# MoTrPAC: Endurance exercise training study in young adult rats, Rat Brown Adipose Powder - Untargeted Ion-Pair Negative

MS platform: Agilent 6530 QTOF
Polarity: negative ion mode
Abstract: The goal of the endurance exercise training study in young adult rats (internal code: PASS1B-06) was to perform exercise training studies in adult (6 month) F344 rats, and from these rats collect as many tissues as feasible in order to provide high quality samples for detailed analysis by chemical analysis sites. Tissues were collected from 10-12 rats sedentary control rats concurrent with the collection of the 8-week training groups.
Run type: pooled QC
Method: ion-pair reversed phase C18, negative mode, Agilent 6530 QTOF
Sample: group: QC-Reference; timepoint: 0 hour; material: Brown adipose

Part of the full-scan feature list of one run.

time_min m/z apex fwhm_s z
2.09 146.966 2.7e3 55 -
2.09 608.911 2.5e3 17 -
2.09 814.935 2.5e3 21 -
2.09 315.003 2.3e3 7 -
2.09 393.967 2.1e3 30 -
2.09 508.936 1.9e3 9 -
2.09 575.953 1.9e3 10 -
2.11 318.976 4.9e3 37 -
2.11 716.955 2.6e3 16 -
2.11 457.999 2.4e3 32 -
2.11 553.976 1.9e3 8 -
2.14 442.041 3.7e3 12 -
2.14 378.010 3.4e3 11 -
2.14 502.059 3.0e3 11 -
2.14 524.045 2.9e3 11 -
2.14 360.036 2.5e3 10 -
2.14 496.045 2.2e3 10 -
2.14 395.977 1.9e3 21 -
2.16 420.059 6.0e3 12 -
2.16 716.061 2.2e3 8 -
2.16 347.086 2.1e3 11 -
2.16 520.038 2.0e3 10 -
2.16 518.024 1.9e3 13 -
2.18 358.025 2.1e3 9 -
2.18 499.066 2.1e3 12 -
2.19 262.070 7.5e3 10 -
2.19 189.097 7.4e3 9 -
2.19 438.033 2.7e3 11 -
2.19 558.078 2.6e3 22 -
2.19 284.051 2.5e3 11 -
2.19 531.085 2.4e3 8 -
2.19 344.072 2.2e3 11 -
2.19 116.972 2.2e3 15 -
2.19 449.083 2.2e3 9 -
2.19 366.056 2.1e3 9 -
2.19 384.139 1.9e3 7 -
2.21 383.128 8.2e3 7 -
2.21 283.164 6.6e3 7 -
2.21 339.163 6.5e3 7 -
2.21 415.147 6.4e3 8 1
